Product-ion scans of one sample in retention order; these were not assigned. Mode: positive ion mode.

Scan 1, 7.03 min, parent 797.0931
184.073 999, 185.076 137, 186.079 67, 526.322 47, 650.519 56, 723.491 43, 760.582 261, 761.591 166, 766.579 46, 773.516 61, 774.516 57, 782.565 274, 783.561 252, 786.608 42, 787.604 113, 788.600 84

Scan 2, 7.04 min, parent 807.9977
184.073 757, 185.076 69, 786.597 845, 787.602 999, 788.603 311

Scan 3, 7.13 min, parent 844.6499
184.073 182, 786.598 999

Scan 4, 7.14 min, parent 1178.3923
184.073 172, 760.583 680, 761.585 110, 782.565 73, 783.571 89, 784.584 85, 786.596 999, 787.603 250, 788.598 83, 808.579 130, 809.591 128, 810.599 663, 811.601 105, 1178.378 315

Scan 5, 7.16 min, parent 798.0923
184.073 999, 185.075 70, 502.328 50, 625.514 119, 626.519 74, 749.509 127, 750.513 118, 768.588 40, 786.600 953, 787.602 792, 788.611 50, 792.591 68, 798.087 295

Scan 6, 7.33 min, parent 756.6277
184.073 646, 236.237 131, 264.268 187, 558.559 123, 576.567 510, 594.586 54, 615.562 88, 738.622 999

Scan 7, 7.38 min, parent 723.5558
184.072 48, 579.528 77, 580.537 248, 581.540 206, 582.541 981, 723.563 999

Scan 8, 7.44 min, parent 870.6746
184.073 131, 812.614 999

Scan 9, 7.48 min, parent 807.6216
184.073 165, 185.076 11, 579.528 9, 624.567 114, 666.590 10, 720.570 11, 748.559 180, 785.645 35, 786.595 135, 787.601 38, 807.628 999

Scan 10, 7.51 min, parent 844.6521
184.073 162, 786.599 999

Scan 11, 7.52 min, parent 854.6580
184.073 137, 796.615 999, 854.650 293

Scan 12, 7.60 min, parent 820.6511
184.073 574, 762.599 999

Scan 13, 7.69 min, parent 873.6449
184.073 169, 786.601 459, 786.661 23, 814.632 21, 815.631 145, 873.654 999

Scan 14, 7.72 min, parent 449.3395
59.062 779, 419.315 233, 419.821 38, 449.338 999

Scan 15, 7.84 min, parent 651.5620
59.063 339, 59.090 28, 261.108 16, 335.270 34, 353.313 23, 634.630 61, 651.565 999

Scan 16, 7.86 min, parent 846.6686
184.073 159, 788.612 999

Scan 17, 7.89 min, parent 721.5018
59.063 54, 184.073 73, 185.077 16, 579.535 15, 580.534 133, 721.504 999

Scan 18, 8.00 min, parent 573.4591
59.060 999, 59.066 384, 59.071 692

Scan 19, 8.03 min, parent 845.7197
184.073 257, 787.598 141, 787.668 999, 845.723 168

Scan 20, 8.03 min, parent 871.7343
184.073 189, 813.681 999, 871.728 131

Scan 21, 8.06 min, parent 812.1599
184.073 999, 185.077 43, 652.597 60, 750.573 79, 752.580 82, 776.596 68, 777.585 69, 787.672 177, 788.624 94, 788.678 130, 809.646 253, 810.592 49, 810.655 268, 812.157 344

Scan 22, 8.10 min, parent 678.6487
59.062 115, 262.253 61, 379.283 260, 381.295 241, 383.317 55, 407.323 23, 413.313 47, 491.409 29, 580.549 40, 601.523 72, 602.592 21, 643.655 22, 660.623 22, 661.473 45, 661.521 40, 661.542 59, 661.611 22, 678.651 999

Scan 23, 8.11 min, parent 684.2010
147.065 12, 207.031 21, 221.084 46, 266.998 24, 281.049 27, 295.100 17, 341.017 163, 355.068 111, 359.031 16, 400.983 25, 429.091 264, 684.202 999

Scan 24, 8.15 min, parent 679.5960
59.063 442, 151.146 18, 263.232 48, 380.292 58, 381.298 123, 382.284 43, 382.302 94, 404.808 75, 405.313 30, 413.817 204, 414.316 196, 602.529 36, 679.590 999

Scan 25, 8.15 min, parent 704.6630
59.061 106, 59.070 46, 184.073 999, 185.064 74, 185.078 59, 262.255 70, 311.286 57, 589.553 53

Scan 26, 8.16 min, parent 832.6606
184.073 53, 517.855 9, 612.610 26, 627.520 8, 630.630 13, 649.513 60, 652.644 11, 669.635 10, 670.663 11, 691.602 10, 773.468 20, 773.509 60, 774.639 118, 787.673 8, 797.669 13, 803.131 19, 814.711 10, 832.657 999

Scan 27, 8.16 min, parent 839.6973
184.073 283, 780.590 12, 839.687 999

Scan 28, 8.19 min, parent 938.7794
149.023 174, 167.034 62, 279.158 79, 391.283 999, 408.312 50, 419.350 208, 475.412 335, 531.479 66, 548.501 620, 851.675 51, 938.776 266

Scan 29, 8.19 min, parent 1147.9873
553.456 111, 617.509 999, 1147.972 149

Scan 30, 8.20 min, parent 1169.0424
339.288 224, 419.352 113, 475.412 239, 531.471 58, 548.504 283, 603.530 974, 621.545 68, 638.569 999, 1169.028 105

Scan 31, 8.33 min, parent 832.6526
184.072 78, 385.270 51, 448.350 26, 519.441 26, 612.609 15, 630.616 34, 649.522 44, 649.537 24, 670.644 35, 691.600 21, 773.502 106, 773.582 16, 774.601 33, 774.637 53, 774.671 24, 797.661 79, 803.118 48, 832.661 999

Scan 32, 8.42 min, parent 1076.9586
149.058 41, 167.069 47, 419.352 371, 475.414 744, 529.461 230, 531.474 149, 548.502 999, 685.532 41, 1059.927 41

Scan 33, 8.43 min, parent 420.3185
162.945 161, 252.984 75, 255.983 50, 297.000 136, 313.003 223, 325.047 284, 355.078 30, 411.312 320, 420.314 999

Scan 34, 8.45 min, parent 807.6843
59.062 23, 184.072 55, 185.076 9, 594.616 12, 602.513 8, 624.561 25, 624.624 42, 747.571 8, 748.491 21, 748.568 44, 748.619 142, 772.624 6, 807.687 999

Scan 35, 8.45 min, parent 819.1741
184.074 821, 185.076 110, 429.237 168, 636.616 187, 641.598 176, 760.604 354, 761.584 115, 764.569 99, 764.595 173, 765.598 224, 776.600 116, 801.679 432, 802.643 164, 802.695 579, 813.697 570, 814.672 277, 814.697 178, 819.164 999

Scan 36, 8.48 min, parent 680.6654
59.062 168, 263.235 20, 369.350 17, 381.298 65, 383.316 155, 407.315 104, 409.329 17, 435.345 35, 463.377 34, 495.262 49, 519.439 27, 547.477 25, 551.324 53, 575.503 136, 604.598 36, 607.388 84, 663.450 213, 680.660 999

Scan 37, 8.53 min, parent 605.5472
57.070 13, 236.240 37, 237.231 11, 252.267 16, 253.270 5, 264.267 80, 265.257 11, 265.269 49, 279.108 6, 282.282 23, 605.547 999

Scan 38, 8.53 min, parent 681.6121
59.062 659, 369.360 104, 381.299 115, 382.302 166, 383.310 269, 384.321 230, 407.322 187, 408.318 219, 463.378 73, 496.286 114, 520.433 104, 548.474 79, 552.323 147, 576.504 557, 604.526 70, 608.393 190, 646.578 115, 664.455 999

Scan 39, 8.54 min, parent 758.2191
147.065 17, 184.073 67, 207.032 13, 221.084 35, 267.000 7, 281.051 168, 295.103 12, 299.062 15, 326.967 15, 341.017 76, 355.070 56, 359.031 7, 400.987 7, 415.036 52, 429.088 90, 503.107 133, 741.187 9, 758.220 999

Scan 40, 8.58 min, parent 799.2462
59.062 106, 86.101 17, 149.022 68, 167.031 16, 184.071 197, 185.075 21, 279.161 15, 391.288 119, 392.291 66, 764.524 34, 799.252 999

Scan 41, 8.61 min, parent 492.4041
102.128 999, 251.035 59, 251.053 115, 307.110 118, 363.175 311, 411.083 45, 419.240 107, 475.280 65, 475.302 182, 492.402 332

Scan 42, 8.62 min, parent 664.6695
59.063 113, 140.967 27, 279.273 104, 370.355 27, 552.332 43, 584.477 33, 606.610 80, 608.405 23, 628.640 23, 629.543 46, 646.593 70, 646.634 451, 647.530 182, 647.561 29, 647.628 59, 664.663 999

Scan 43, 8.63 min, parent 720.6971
59.062 114, 59.073 27, 149.023 43, 184.073 187, 205.084 17, 313.141 49, 330.165 21, 335.212 54, 369.341 18, 369.357 96, 370.347 23, 370.366 23, 371.370 15, 391.291 23, 579.501 75, 579.540 294, 644.627 30, 720.696 999

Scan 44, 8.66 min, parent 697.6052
59.062 200, 161.132 10, 247.242 13, 293.214 53, 294.206 10, 311.218 31, 312.228 32, 369.351 203, 370.352 215, 381.301 26, 582.559 17, 638.448 13, 680.553 72, 697.600 999

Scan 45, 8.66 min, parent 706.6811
59.063 141, 184.074 22, 333.270 17, 385.347 90, 407.318 22, 409.326 33, 433.329 41, 461.367 28, 519.442 28, 547.470 37, 573.482 38, 601.528 30, 630.625 46, 647.545 16, 648.614 19, 671.554 34, 689.579 35, 706.681 999

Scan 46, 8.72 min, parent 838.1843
654.614 664, 655.619 358, 778.603 999, 779.607 654, 838.190 161

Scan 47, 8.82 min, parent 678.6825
59.063 146, 133.087 19, 161.131 16, 184.073 15, 275.205 24, 293.295 13, 367.336 37, 369.346 228, 580.520 22, 580.546 28, 643.538 122, 643.576 27, 643.644 19, 660.629 13, 660.651 79, 661.412 14, 661.437 19, 678.689 999

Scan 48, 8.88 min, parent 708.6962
59.062 207, 264.270 13, 409.333 23, 411.347 82, 435.346 43, 437.364 9, 463.373 25, 491.409 43, 519.440 32, 521.452 13, 547.472 29, 575.501 45, 603.538 13, 632.632 54, 650.635 16, 708.694 999

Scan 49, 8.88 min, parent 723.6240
59.063 142, 88.114 87, 150.136 25, 264.270 61, 319.216 25, 369.353 336, 370.358 350, 608.559 34, 614.604 34, 618.622 38, 632.631 188, 650.651 44, 663.426 40, 663.453 62, 706.477 27, 706.511 103, 706.591 36, 723.614 999

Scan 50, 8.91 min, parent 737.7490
59.062 68, 88.113 371, 264.272 35, 632.628 179, 650.641 83, 702.575 15, 720.564 27, 737.747 999

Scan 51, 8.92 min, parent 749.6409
59.062 105, 184.071 36, 264.268 45, 369.354 21, 432.354 23, 433.355 29, 632.636 221, 650.630 68, 708.364 25, 749.632 999

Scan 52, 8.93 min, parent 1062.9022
413.265 118, 672.624 999, 1062.893 491

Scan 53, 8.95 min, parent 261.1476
54.987 68, 98.976 999, 99.978 245, 139.998 485, 141.003 145, 158.995 178, 160.002 93, 160.040 93, 177.006 73, 201.030 95, 201.062 78

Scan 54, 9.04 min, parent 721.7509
59.062 999, 88.112 452, 184.073 77, 335.218 96, 369.353 349, 370.358 296, 424.375 97, 448.349 44, 580.528 50, 580.549 74, 634.605 53, 634.654 99, 686.600 110, 686.624 41, 721.750 806

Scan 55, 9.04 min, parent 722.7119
59.062 192, 88.113 29, 369.353 64, 370.353 31, 425.360 73, 463.383 22, 477.392 25, 505.412 29, 519.441 24, 535.469 21, 561.497 23, 575.507 22, 589.516 21, 646.647 38, 704.682 22, 705.502 33, 705.607 22, 722.709 999

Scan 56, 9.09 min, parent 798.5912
149.023 328, 167.034 129, 184.070 115, 261.148 68, 279.160 108, 391.283 999, 597.485 56, 780.711 101, 781.566 46

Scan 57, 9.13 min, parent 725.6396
59.062 221, 335.126 15, 413.248 17, 666.474 27, 725.639 999

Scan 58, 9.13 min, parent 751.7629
59.062 389, 59.091 17, 88.112 329, 102.130 138, 369.332 18, 646.649 200, 664.669 93, 709.375 42, 710.349 88, 710.385 55, 710.411 42, 711.376 76, 749.133 26, 749.205 26, 749.289 34, 751.765 999

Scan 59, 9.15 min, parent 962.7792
309.220 42, 339.286 68, 599.500 115, 601.521 516, 623.494 59, 625.520 199, 645.490 48, 904.718 105, 927.742 999, 944.768 65

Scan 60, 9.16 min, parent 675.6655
360.351 255, 640.626 999, 675.660 113

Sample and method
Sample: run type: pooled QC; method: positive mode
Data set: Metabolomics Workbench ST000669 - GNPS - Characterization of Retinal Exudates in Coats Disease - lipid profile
